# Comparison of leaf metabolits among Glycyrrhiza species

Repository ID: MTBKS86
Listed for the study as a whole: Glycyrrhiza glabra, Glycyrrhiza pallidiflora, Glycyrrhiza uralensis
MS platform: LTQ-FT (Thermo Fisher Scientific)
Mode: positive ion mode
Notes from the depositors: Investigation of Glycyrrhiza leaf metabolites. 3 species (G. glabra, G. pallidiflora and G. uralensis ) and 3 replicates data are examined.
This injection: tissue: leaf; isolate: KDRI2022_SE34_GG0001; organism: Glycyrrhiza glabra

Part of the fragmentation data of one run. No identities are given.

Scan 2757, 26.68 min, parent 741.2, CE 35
m/z	Rel. Int.
271.2	727
317.0	98
318.1	49
381.1	33
417.2	153
433.1	1000
445.2	286
446.2	573
447.3	128
457.1	43
473.2	59
561.0	57
577.3	137
578.3	539
579.1	565
594.4	65
595.1	413
608.2	59
609.3	53
697.2	65
723.1	48

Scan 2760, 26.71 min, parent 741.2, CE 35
m/z	Rel. Int.
271.1	703
313.1	37
317.2	39
417.2	136
433.1	1000
445.1	168
446.2	252
447.3	44
473.1	33
577.4	68
578.2	244
579.0	489
594.9	475
697.3	33
723.0	37

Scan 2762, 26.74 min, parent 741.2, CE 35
m/z	Rel. Int.
271.1	808
313.2	51
381.3	34
417.2	139
433.1	1000
445.2	117
446.2	177
447.2	45
473.1	45
561.1	36
577.1	54
578.4	308
579.1	434
594.4	65
595.1	486
697.1	53
723.1	52

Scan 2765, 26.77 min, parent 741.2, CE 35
m/z	Rel. Int.
271.1	774
313.1	33
381.2	34
417.2	162
433.0	1000
445.2	116
446.2	148
457.1	32
473.1	72
561.1	33
577.3	53
578.4	284
579.1	462
594.9	535
696.7	35
697.4	54
721.1	35
723.2	51

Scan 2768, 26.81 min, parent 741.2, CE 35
m/z	Rel. Int.
271.1	713
317.2	31
417.2	164
433.1	1000
445.1	58
446.3	88
457.2	33
473.1	134
493.2	47
561.3	31
577.2	88
578.3	282
579.1	495
594.4	83
595.1	507
608.3	65
655.0	32
697.3	125
721.2	44
722.3	42
723.3	70

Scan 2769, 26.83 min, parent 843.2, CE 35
m/z	Rel. Int.
287.1	104
415.0	49
429.0	87
447.1	436
448.1	130
449.1	90
465.4	60
489.0	72
535.1	336
553.7	452
575.1	1000
594.1	64
595.0	42
679.0	56
680.3	109
681.3	205
695.2	147
696.2	94
697.1	223
757.2	97
768.9	43
799.0	568
822.3	91
823.1	139
824.2	153
825.1	196
829.7	217
830.4	62

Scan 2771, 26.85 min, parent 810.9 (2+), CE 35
m/z	Rel. Int.
665.9	84
666.5	76
679.8	343
680.5	308
722.7	135
727.6	44
736.6	1000
737.5	94
788.1	156
789.0	41
793.2	78
794.0	35
801.7	32
994.4	42
1065.5	75
1066.5	40
1164.5	174
1165.6	103
1221.5	67
1222.5	44

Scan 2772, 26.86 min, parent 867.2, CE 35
m/z	Rel. Int.
287.2	87
289.1	100
397.1	131
407.2	274
409.2	243
411.2	62
425.1	230
437.2	109
451.2	81
517.1	75
535.1	104
559.1	151
577.0	800
579.0	401
617.2	117
618.1	318
619.2	140
697.2	181
699.1	67
705.4	61
715.0	164
720.2	87
780.2	106
821.5	122
822.2	1000
823.2	545
848.2	68
849.2	86

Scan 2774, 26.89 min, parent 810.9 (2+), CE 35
m/z	Rel. Int.
308.3	43
456.2	38
538.2	35
666.1	246
671.2	36
679.9	629
680.5	419
722.6	192
727.7	73
736.4	1000
737.0	677
788.1	333
789.1	44
792.7	50
793.5	138
801.5	38
994.5	65
995.5	35
1065.6	121
1066.5	56
1164.6	297
1165.6	165
1166.6	38
1221.6	121
1222.6	81

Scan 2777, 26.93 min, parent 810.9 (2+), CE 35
m/z	Rel. Int.
666.0	153
680.1	469
681.0	42
722.6	149
727.7	31
736.6	1000
737.5	83
788.1	187
793.6	66
801.6	36
994.5	43
1065.5	73
1066.6	39
1164.5	162
1165.6	97
1221.6	76
1222.6	41

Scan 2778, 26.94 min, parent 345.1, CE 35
m/z	Rel. Int.
259.2	61
271.1	61
301.2	1000

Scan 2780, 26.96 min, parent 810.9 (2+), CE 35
m/z	Rel. Int.
308.2	36
665.9	145
666.6	113
679.9	529
680.5	346
722.6	207
727.7	94
736.4	1000
737.0	734
787.9	152
788.5	155
793.2	140
794.0	60
801.6	56
994.5	68
1065.5	113
1066.5	56
1164.6	295
1165.6	143
1166.6	32
1221.6	112
1222.6	75

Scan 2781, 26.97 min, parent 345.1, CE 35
m/z	Rel. Int.
259.1	64
271.1	50
301.1	1000

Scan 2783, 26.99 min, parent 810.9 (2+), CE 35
m/z	Rel. Int.
308.3	46
456.3	36
538.2	31
666.1	264
679.8	492
680.5	386
722.7	255
727.4	34
728.0	70
736.4	1000
737.0	738
788.1	309
789.0	32
793.0	47
793.7	114
801.6	56
994.5	67
1065.5	115
1066.6	59
1164.5	279
1165.6	170
1221.5	111
1222.6	72

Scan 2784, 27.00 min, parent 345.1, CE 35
m/z	Rel. Int.
259.2	57
271.1	53
301.2	1000

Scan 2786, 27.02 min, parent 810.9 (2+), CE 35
m/z	Rel. Int.
308.2	31
665.9	81
666.6	70
679.8	295
680.4	249
681.1	39
722.6	125
727.7	49
736.6	1000
737.5	85
788.1	191
793.2	90
802.0	32
994.5	40
1065.5	75
1066.5	44
1164.5	180
1165.6	96
1221.5	74
1222.6	43

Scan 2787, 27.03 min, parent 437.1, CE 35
m/z	Rel. Int.
261.1	1000
291.2	77
303.1	143
357.1	41
361.1	32
391.1	52
401.1	45
419.1	152

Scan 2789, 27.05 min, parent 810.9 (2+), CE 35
m/z	Rel. Int.
308.2	37
456.3	30
665.9	136
666.5	104
679.9	468
680.5	365
722.6	214
727.7	60
736.4	1000
737.0	684
788.1	261
792.8	39
793.5	119
801.6	59
994.5	68
1065.5	122
1066.6	55
1164.5	250
1165.6	140
1221.6	114
1222.6	65

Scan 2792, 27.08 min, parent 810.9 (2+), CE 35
m/z	Rel. Int.
665.8	79
666.5	73
679.8	307
680.5	226
722.7	136
727.7	40
736.6	1000
737.5	81
788.1	177
793.2	74
994.5	44
1065.5	84
1066.5	35
1164.5	169
1165.5	91
1221.6	71
1222.6	43

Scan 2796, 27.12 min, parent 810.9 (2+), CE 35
m/z	Rel. Int.
665.9	82
666.5	59
679.9	346
680.5	211
722.6	141
727.7	49
736.6	1000
737.5	73
788.1	188
793.2	76
794.0	31
801.7	36
994.4	41
1065.5	88
1066.5	34
1164.5	190
1165.6	94
1221.5	69
1222.6	43

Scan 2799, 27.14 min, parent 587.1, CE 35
m/z	Rel. Int.
467.1	33
497.3	40
527.2	48
551.2	132
569.2	1000

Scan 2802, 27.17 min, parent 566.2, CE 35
m/z	Rel. Int.
410.3	33
427.2	44
428.1	229
446.1	65
458.1	54
470.2	46
482.1	87
500.2	192
512.1	252
530.1	462
548.1	1000

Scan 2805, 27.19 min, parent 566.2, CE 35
m/z	Rel. Int.
410.1	35
427.3	56
428.1	200
446.2	73
458.1	54
470.2	46
482.2	95
500.1	203
512.1	255
530.1	463
548.1	1000

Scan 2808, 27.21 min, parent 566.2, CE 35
m/z	Rel. Int.
410.1	39
427.1	44
428.2	205
446.2	68
458.1	53
470.1	48
482.1	83
500.1	201
512.1	242
530.1	438
548.1	1000

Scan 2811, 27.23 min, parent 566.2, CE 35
m/z	Rel. Int.
427.2	44
428.2	201
446.1	73
458.1	61
470.1	55
482.2	79
500.1	225
512.1	238
530.1	443
548.1	1000

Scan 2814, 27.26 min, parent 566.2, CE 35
m/z	Rel. Int.
410.1	30
427.1	42
428.1	192
446.1	77
458.1	56
470.2	49
482.3	75
500.1	214
512.1	251
530.1	425
548.1	1000

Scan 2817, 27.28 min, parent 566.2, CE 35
m/z	Rel. Int.
410.2	31
427.2	46
428.1	175
446.2	65
458.1	57
470.2	40
482.2	80
500.1	212
512.1	236
530.1	423
548.1	1000

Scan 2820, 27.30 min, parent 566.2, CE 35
m/z	Rel. Int.
410.2	34
427.2	49
428.1	179
446.1	64
458.2	59
470.2	40
482.1	84
500.1	205
512.1	222
530.1	419
548.1	1000

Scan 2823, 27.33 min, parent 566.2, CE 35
m/z	Rel. Int.
410.2	31
427.2	44
428.1	189
446.2	72
458.2	61
470.2	47
482.2	76
500.1	234
512.1	231
530.2	432
548.1	1000

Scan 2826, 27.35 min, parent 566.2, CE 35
m/z	Rel. Int.
427.1	43
428.2	191
446.1	75
458.2	59
470.2	45
482.2	84
500.1	216
512.1	238
530.1	451
548.1	1000

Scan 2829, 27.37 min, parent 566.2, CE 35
m/z	Rel. Int.
427.1	45
428.1	203
446.1	67
458.1	58
470.3	50
482.3	77
500.2	187
512.1	236
530.1	436
548.1	1000

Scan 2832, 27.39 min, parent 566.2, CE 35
m/z	Rel. Int.
410.2	31
427.2	42
428.1	197
446.1	66
458.1	56
470.2	48
482.1	100
500.1	232
512.1	246
530.1	440
548.1	1000

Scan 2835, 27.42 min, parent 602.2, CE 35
m/z	Rel. Int.
243.2	33
261.2	1000
285.1	72
303.2	133
327.2	101
351.1	148
369.1	72
387.1	93
405.0	120
422.4	90
423.1	335
584.4	39

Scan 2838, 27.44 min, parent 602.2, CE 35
m/z	Rel. Int.
243.2	30
261.1	1000
285.2	37
303.2	133
327.1	147
351.1	135
369.1	81
387.2	73
405.0	108
422.3	100
423.2	403
584.6	52

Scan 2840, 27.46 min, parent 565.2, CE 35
m/z	Rel. Int.
409.2	40
427.1	263
445.2	78
457.1	58
469.2	53
481.2	92
499.1	199
511.1	272
529.1	461
547.1	1000

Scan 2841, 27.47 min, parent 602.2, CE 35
m/z	Rel. Int.
261.1	1000
285.2	47
303.2	183
327.2	144
351.2	177
369.0	68
387.0	108
405.0	100
423.1	454
585.0	56

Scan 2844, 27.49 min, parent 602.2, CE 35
m/z	Rel. Int.
243.0	34
261.2	1000
285.1	51
303.2	163
327.2	116
351.1	161
369.2	47
387.1	139
405.1	117
422.9	430
584.3	71
585.0	44

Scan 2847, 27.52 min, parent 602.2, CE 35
m/z	Rel. Int.
261.1	1000
285.1	110
303.1	174
309.1	36
327.1	151
333.3	46
350.9	231
369.1	92
404.1	35
405.1	95
421.6	52
422.5	152
423.2	311
440.2	60
455.2	32
459.2	41
471.2	35
504.1	52
521.1	34
540.6	31
554.0	33
555.7	40
584.2	326

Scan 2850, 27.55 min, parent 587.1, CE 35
m/z	Rel. Int.
467.2	35
497.2	46
527.2	38
551.1	127
569.2	1000

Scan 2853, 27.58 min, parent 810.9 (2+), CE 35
m/z	Rel. Int.
308.2	52
421.2	33
439.2	32
538.2	42
666.1	251
671.1	35
679.9	570
680.5	442
722.6	260
727.4	35
728.0	68
736.3	1000
737.0	907
788.1	309
789.0	45
792.8	76
793.6	144
801.7	56
994.5	66
1065.5	137
1066.5	69
1164.5	326
1165.6	154
1221.6	141
1222.6	71

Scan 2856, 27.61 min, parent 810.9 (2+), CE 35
m/z	Rel. Int.
308.2	31
666.1	151
679.8	344
680.5	253
722.6	140
727.6	60
736.6	1000
737.5	92
788.1	207
793.1	76
801.6	35
994.5	38
1065.5	80
1066.5	34
1164.5	172
1165.5	102
1221.6	78
1222.6	41

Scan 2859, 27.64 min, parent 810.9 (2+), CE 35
m/z	Rel. Int.
666.1	140
680.1	527
681.1	32
722.7	146
727.7	51
736.6	1000
737.5	72
788.1	183
793.2	75
801.6	36
994.5	49
1065.5	66
1066.5	53
1164.5	193
1165.6	90
1221.5	77
1222.6	46

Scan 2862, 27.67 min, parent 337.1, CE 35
m/z	Rel. Int.
175.0	247
185.1	1000
305.1	172

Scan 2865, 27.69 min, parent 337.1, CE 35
m/z	Rel. Int.
175.1	237
185.1	1000
305.1	171

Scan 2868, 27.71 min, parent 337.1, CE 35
m/z	Rel. Int.
175.1	220
185.1	1000
305.1	167

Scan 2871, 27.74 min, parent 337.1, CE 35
m/z	Rel. Int.
175.1	263
185.1	1000
305.2	208

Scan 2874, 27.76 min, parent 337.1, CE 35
m/z	Rel. Int.
175.0	255
185.0	1000
305.2	199

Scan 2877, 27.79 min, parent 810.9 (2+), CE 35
m/z	Rel. Int.
308.2	33
665.9	157
666.6	103
679.9	550
680.5	395
722.6	229
727.8	78
736.4	1000
737.0	752
788.1	292
792.7	50
793.4	79
794.0	48
802.1	42
994.4	71
995.5	35
1065.5	127
1066.5	71
1164.5	280
1165.6	145
1166.6	31
1221.6	118
1222.6	77

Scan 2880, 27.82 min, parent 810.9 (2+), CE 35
m/z	Rel. Int.
666.1	138
680.1	524
681.0	76
722.6	140
728.1	45
736.6	1000
737.5	87
788.1	188
792.8	38
793.6	65
801.7	39
994.5	38
1065.5	79
1066.5	40
1164.6	170
1165.5	94
1221.6	77

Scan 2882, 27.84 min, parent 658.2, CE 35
m/z	Rel. Int.
231.1	54
255.1	948
273.1	576
297.1	720
321.1	501
339.1	618
363.1	33
381.1	45
393.0	32
407.0	171
425.1	583
443.0	979
461.1	226
478.9	1000
640.1	56

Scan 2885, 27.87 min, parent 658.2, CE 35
m/z	Rel. Int.
231.2	63
255.2	911
273.1	584
297.1	694
321.2	529
339.2	675
381.1	36
393.1	35
407.2	132
425.0	597
443.0	964
461.1	185
479.0	1000
640.1	37
640.9	31
